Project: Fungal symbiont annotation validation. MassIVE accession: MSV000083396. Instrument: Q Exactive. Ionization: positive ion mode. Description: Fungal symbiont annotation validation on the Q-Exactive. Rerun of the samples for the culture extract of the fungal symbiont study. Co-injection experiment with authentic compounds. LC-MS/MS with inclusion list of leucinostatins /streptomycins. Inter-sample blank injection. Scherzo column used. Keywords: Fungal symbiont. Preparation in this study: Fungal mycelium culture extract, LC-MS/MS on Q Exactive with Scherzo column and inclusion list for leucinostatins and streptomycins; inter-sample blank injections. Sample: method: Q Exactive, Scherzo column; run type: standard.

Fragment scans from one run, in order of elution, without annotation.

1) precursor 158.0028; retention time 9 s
70.9420 4
72.9374 9
78.9972 11
88.9684 6
90.9478 7
97.0076 54
106.9919 38
107.9502 4
111.9682 17
125.0024 100
125.9610 7
128.9506 24
129.9789 8
135.9452 11
146.9612 18
153.9556 10

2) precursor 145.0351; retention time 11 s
78.9972 4
84.9598 10
85.9632 3
97.0076 11
121.9661 17
122.0191 100

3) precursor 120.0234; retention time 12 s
78.9307 2
78.9971 17
84.9596 4
97.0075 77
102.0128 8
102.0913 4
120.0235 100

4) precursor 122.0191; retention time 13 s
70.0128 22
79.0180 100
88.0232 35
97.0076 8
122.0191 34

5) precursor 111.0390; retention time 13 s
70.0126 18
70.0652 3
70.9422 20
72.9373 3
79.0180 68
87.0039 24
88.0042 100
88.0231 32
88.9522 10
89.0021 11
97.0095 48
98.0070 4
106.0143 4

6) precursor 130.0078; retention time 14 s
70.9421 19
71.9295 13
72.9374 8
77.9988 9
78.9971 21
84.0448 3
86.0064 6
87.0040 88
88.9525 28
89.9400 9
96.0091 8
97.0076 100
102.0218 3
106.9629 5
107.9504 15
111.9680 11
113.9636 39
120.0235 26
125.9610 14

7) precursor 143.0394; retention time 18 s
70.0128 4
72.9373 8
73.9378 6
78.9973 7
79.0180 21
84.9597 100
88.0233 12
90.9477 6
91.9481 3
97.0076 35
102.0132 6
102.9701 19
113.9637 4
114.9661 12
116.9717 6
118.9673 7
120.0235 100
120.9810 7
128.9508 4
131.9746 3
132.9756 7

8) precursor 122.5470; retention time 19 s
70.0128 24
79.0180 100
88.0231 40
97.0075 7

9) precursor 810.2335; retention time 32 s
74.0604 4
86.0601 7
98.0602 4
158.0808 4
176.0917 14
186.0872 7
203.1138 3
204.0977 13
217.0943 6
221.1245 22
246.1197 31
263.1462 41
390.1623 3
582.2725 100
583.2764 6
614.2988 41

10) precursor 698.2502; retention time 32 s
86.0601 7
98.0601 3
110.0597 3
176.0916 12
186.0867 7
204.0979 11
217.0939 4
221.1245 17
246.1195 19
263.1463 32
407.1866 5
582.2723 100
583.2711 5
600.2829 6

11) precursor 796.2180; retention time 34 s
111.0057 4
126.9193 3
176.0913 8
186.0870 5
221.1242 10
246.1205 17
263.1462 28
348.4015 4
450.5326 4
456.0480 4
535.5864 4
582.1842 6
582.2725 100
600.2846 20
760.7222 4

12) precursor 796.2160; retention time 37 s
86.0603 5
88.1239 4
105.0862 5
176.0911 11
182.9963 4
183.0130 4
204.0970 17
209.2489 5
217.0933 6
221.1251 21
246.1193 18
263.1457 25
270.2159 5
301.2808 5
582.2738 100
600.2830 23
626.7722 6

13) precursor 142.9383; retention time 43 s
72.9373 13
73.9378 4
78.9969 7
88.9685 8
90.9478 6
97.0076 33
102.0132 5
106.9795 3
113.9636 7
114.9657 8
118.9670 4
120.0235 100
125.0235 3
128.9506 38
128.9868 4
132.9761 6
142.9389 5

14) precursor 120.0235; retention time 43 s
78.9972 17
84.9599 3
97.0075 90
102.0130 9
102.0910 4
120.0235 100

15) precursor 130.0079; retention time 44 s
70.9421 9
71.9296 4
78.9972 18
84.0445 4
87.0040 12
88.9527 13
97.0076 100
107.9504 5
111.9683 6
113.9635 4
120.0237 22
125.9612 5

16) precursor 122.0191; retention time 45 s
70.0129 12
78.9971 6
79.0180 59
88.0232 26
97.0076 25
99.0031 3
104.0088 3
120.0238 2
122.0192 100

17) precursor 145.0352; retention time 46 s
84.9597 4
97.0076 14
116.9664 3
121.9662 30
122.0192 100
128.9507 10
130.9819 11
141.9697 4

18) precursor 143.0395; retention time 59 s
72.9373 5
73.9380 4
78.9972 10
79.0182 7
84.9597 46
88.0230 3
90.9474 4
97.0075 30
102.0130 5
102.9702 7
113.9637 4
114.9663 12
118.9674 4
120.0235 100
120.9810 4
132.9762 8

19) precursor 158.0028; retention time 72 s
78.9971 11
97.0076 60
106.9919 33
111.9683 13
125.0024 100
128.9505 8
129.9792 6
135.9452 5
146.9613 7
153.9556 3

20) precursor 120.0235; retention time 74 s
78.9971 16
84.9597 8
97.0075 78
102.0130 9
102.0913 3
120.0235 100

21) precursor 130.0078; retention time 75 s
70.9420 19
71.9296 8
72.9373 4
77.9989 6
78.9972 16
87.0040 34
88.9524 15
89.9400 5
96.0091 3
97.0076 100
107.9503 7
111.9683 8
113.9637 15
120.0236 22
125.9612 8
130.0080 4

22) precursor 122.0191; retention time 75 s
70.0128 21
78.9972 7
79.0180 87
88.0232 38
97.0076 31
99.0033 4
122.0192 100

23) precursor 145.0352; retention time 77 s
78.9972 3
84.9598 7
97.0076 12
121.9662 10
122.0192 100

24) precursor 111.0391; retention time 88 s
70.0127 11
70.9420 38
79.0180 85
87.0041 40
88.0042 100
88.0232 24
88.9523 17
97.0095 44
106.0140 4

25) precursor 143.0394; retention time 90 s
72.9373 7
73.9378 4
78.9971 5
79.0180 8
84.9598 44
88.0231 5
90.9478 4
97.0076 28
102.0130 4
102.9700 12
113.9637 5
114.9660 7
116.9716 4
118.9672 4
120.0235 100
120.9806 5
131.9741 3
132.9764 7

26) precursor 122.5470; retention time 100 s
70.0129 27
78.9974 4
79.0180 100
88.0231 43
95.0488 4
97.0075 13
100.0242 4

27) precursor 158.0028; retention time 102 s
78.9972 14
97.0076 63
106.9919 41
111.9684 4
125.0025 100
128.9507 6
146.9613 5

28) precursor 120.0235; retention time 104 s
78.9972 14
84.9598 4
97.0075 82
102.0128 10
102.0910 3
120.0235 100

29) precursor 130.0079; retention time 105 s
70.9421 13
71.9295 8
72.9373 4
77.9989 15
78.9972 14
86.0065 8
87.0041 100
88.9526 18
89.9398 5
96.0093 9
97.0076 88
106.9630 4
107.9503 8
111.9681 6
113.9636 43
120.0237 18
125.9610 8

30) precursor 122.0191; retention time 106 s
70.0128 24
78.9972 3
79.0180 100
88.0231 38
97.0075 13
122.0191 45

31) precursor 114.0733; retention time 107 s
71.0294 4
72.9374 100
73.0470 7
90.9477 51
91.0573 22
108.9582 11

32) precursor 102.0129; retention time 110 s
70.0128 30
78.9971 8
79.0180 100
84.9597 3
88.0231 37
97.0075 49

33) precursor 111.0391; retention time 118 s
70.0132 5
70.9420 24
72.9374 8
77.9990 6
79.0180 42
83.0494 5
87.0041 52
88.0042 100
88.0231 27
88.9524 9
89.0020 7
90.9479 6
97.0096 47
99.0131 5

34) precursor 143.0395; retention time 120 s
70.0129 4
78.9973 8
79.0180 28
84.9598 19
88.0232 13
97.0076 36
102.0129 5
102.9704 4
120.0236 100

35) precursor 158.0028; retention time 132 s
78.9972 10
97.0076 52
106.9919 35
125.0025 100
128.9508 5
146.9612 3

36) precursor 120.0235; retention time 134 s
78.9970 19
97.0076 93
102.0131 6
102.0912 6
120.0235 100

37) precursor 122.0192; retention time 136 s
70.0128 24
79.0180 100
88.0232 38
97.0076 6
122.0191 21

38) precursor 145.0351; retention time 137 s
78.9972 3
84.9597 3
97.0076 14
110.0124 10
121.9661 12
122.0191 100

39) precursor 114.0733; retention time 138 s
71.0294 9
72.9374 100
73.0471 30
90.9477 51
91.0574 81
108.9582 10

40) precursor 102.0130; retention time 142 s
70.0129 25
78.9973 6
79.0180 100
88.0231 38
97.0075 30
